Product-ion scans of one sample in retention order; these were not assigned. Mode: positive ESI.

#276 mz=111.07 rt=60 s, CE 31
84.17 100
93.06 55
83.19 48
82.15 46
94.15 38
103.16 23
70.18 15
69.07 12
68.27 10
67.26 8
81.01 7
111.17 4
95.01 4

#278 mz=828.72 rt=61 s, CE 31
489.11 100
486.46 28
499.17 15

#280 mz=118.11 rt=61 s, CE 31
72.12 100

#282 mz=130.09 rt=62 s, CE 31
84.10 100
112.00 24

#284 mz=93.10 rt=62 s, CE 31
75.19 100
57.10 6

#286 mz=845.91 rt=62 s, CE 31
827.29 100
723.38 66
504.65 57
825.88 55
829.12 53
810.66 37
487.01 33
812.60 30
649.30 29
648.03 23
648.66 22
486.38 21
828.16 20
535.16 10

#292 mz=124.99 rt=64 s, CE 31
107.11 100
97.21 44
81.14 23
108.16 19
68.21 12
83.18 11
69.20 11
106.07 10
96.12 9
82.07 9
125.15 5
67.38 5
84.17 5
109.13 5
98.10 5
79.09 3
95.19 3

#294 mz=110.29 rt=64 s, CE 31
93.04 100
82.06 18
83.15 16
68.26 12
67.18 9
80.94 4

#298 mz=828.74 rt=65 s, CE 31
486.35 100
648.52 87
542.23 73
810.90 64
644.01 61
485.40 52
792.58 41
649.44 40
503.91 30
487.02 27
317.19 17

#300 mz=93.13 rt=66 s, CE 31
75.10 100
57.17 13

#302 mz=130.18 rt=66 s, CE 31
84.11 100

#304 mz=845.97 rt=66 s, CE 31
648.64 100
810.66 87
816.26 51
647.91 40
325.10 27
671.16 23

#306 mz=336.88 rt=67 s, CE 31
169.16 100

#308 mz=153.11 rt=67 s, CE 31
136.03 100
107.09 25

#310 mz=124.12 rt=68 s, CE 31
124.02 100
106.07 7
95.06 7
81.17 5
107.13 5
80.05 4
68.09 2
97.13 2
79.39 2
82.22 1

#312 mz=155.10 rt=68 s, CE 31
137.09 100
138.06 91
109.11 29
108.12 28
107.12 8
136.22 8

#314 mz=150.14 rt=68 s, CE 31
133.06 100
104.09 29

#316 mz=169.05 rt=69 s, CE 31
141.07 100
152.03 27
151.09 13
142.03 6
126.07 5

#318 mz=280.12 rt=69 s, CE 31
262.13 100

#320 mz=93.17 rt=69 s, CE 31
75.04 100
57.10 12

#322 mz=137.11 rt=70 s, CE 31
137.13 100
119.17 53
118.55 17
65.16 10
81.20 9
95.13 9
108.23 7
90.07 7
110.09 7
101.14 4
94.23 3
85.06 3
93.19 3
100.25 3
72.46 3
109.05 2
64.32 2
107.13 2
73.20 2
91.15 2
117.29 2
99.10 2

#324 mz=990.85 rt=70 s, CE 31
810.84 100
648.76 52
821.74 46
486.55 43
820.66 35
823.84 31
325.90 18

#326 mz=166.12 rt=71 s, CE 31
148.93 100

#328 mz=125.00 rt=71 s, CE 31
107.08 100
97.11 32
81.12 18
69.08 17
125.15 15
96.16 15
83.25 12
68.06 12
106.07 10
108.17 8
79.20 6
82.16 6
84.19 6
57.10 4
97.96 4

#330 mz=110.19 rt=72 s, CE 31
93.09 100
83.15 37
67.19 33
81.18 31
82.27 21
92.27 15
68.00 9
94.23 7
110.26 5
95.14 4

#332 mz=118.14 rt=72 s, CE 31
72.08 100

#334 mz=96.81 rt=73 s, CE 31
79.05 100
69.11 70
55.17 30
68.19 9
67.21 7
97.05 6

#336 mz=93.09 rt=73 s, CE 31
75.04 100
57.11 11

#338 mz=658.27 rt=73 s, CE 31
485.39 100
546.69 64
639.19 63
585.47 30
640.52 24
641.17 22
477.08 21
287.76 21
427.00 21
639.88 15
269.06 14
318.81 13
604.24 10

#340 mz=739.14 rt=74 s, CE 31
576.36 100
689.00 63
729.29 51
463.13 44
589.12 26
642.36 23
714.28 23
592.75 19
581.23 18
486.04 18
422.66 17
703.31 16
467.10 16
445.68 15
592.14 14
659.47 14
684.42 10
465.43 8
512.93 8

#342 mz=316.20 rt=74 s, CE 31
137.07 100
154.07 94
298.14 12

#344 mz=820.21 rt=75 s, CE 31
770.90 100
729.76 93
648.47 81
437.59 54
486.54 51
410.48 48
657.59 45
450.88 40
653.75 40
803.21 37
567.08 33
567.86 32
596.45 29
770.22 29
705.45 27
703.05 27
649.39 22
730.56 22
324.58 21
758.71 21
316.22 14
490.50 13
327.26 13
642.94 12
342.16 12
505.17 11
701.20 11
666.27 10

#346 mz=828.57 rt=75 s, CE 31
648.64 100
486.38 89
487.03 38
810.88 36
324.44 28
325.11 17
677.76 15
419.92 14
664.91 12
688.39 10
500.93 10
612.35 10
810.03 8
687.13 7
503.50 7
455.58 5
682.29 4
808.81 4
663.19 4
666.02 4
457.51 4
419.17 4
456.34 3
288.88 3

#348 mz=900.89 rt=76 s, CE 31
850.95 100
495.12 86
736.40 72
808.92 63
689.29 51
647.18 40
851.56 36
304.89 33
593.69 31
447.49 31
755.05 30
701.72 24
648.43 14
317.26 12
530.21 12

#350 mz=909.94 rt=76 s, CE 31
886.14 100
748.04 79
832.68 67
758.20 66
510.37 65
816.93 65
665.38 61
356.26 50
892.09 46
379.80 43
542.70 43
866.26 35
327.30 33
693.93 32
529.31 17
504.52 10

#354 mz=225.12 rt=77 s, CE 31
208.10 100

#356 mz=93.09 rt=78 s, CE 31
75.12 100
57.14 11

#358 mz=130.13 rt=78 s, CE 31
84.07 100

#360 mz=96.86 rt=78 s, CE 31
69.16 100
79.28 41
55.22 26
67.25 7

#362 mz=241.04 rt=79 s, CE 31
196.09 100
128.14 30
84.11 24
144.09 16
197.09 11
213.18 6
241.20 5
168.09 5
223.05 4
224.08 4
98.13 3

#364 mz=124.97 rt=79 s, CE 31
107.05 100
97.11 17
81.04 13
69.17 13
96.17 9
82.18 8
108.15 6
125.23 6
68.17 6
106.10 5
79.15 4
83.15 4

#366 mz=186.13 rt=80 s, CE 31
169.07 100
140.16 23
168.23 7

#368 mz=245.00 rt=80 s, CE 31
113.20 100

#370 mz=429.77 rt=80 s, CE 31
341.14 100
413.06 48
186.20 41
418.53 38
353.26 20
342.21 17
388.16 16
294.02 15
412.23 12
354.22 12
169.08 12
411.29 12
399.09 11
371.24 10
370.20 9
420.64 8
301.50 7
421.43 7
316.14 7
407.09 6
315.50 5
140.23 5
386.04 5
317.23 5
358.15 4
384.94 4
223.32 4
358.93 4

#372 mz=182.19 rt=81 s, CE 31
165.03 100
136.10 22

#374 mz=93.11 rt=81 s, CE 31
75.06 100
57.16 11

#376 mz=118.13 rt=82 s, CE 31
100.08 100
72.12 6

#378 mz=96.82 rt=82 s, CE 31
69.17 100
79.15 99
55.15 34
67.13 9

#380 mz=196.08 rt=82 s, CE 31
178.02 100
196.07 30
179.11 6
164.03 3

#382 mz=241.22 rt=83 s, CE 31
196.11 100
128.20 30
84.12 21
144.08 16
197.12 10
222.13 7
213.14 6
241.24 5
168.09 4
98.18 3
223.17 3

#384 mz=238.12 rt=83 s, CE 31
220.09 100
194.12 23
221.12 10
192.14 8
178.12 5

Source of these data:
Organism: Rattus norvegicus
Instrument: Thermo Q Exactive Orbitrap
Sample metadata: method: positive mode, reversed phase C18-PFP; material: brain tissue; chromatography: Reversed phase; ACE Excel 2 C18-PFP (100 x 2.1mm, 2um)
Title: Cocaine administration and withdrawal
Accession: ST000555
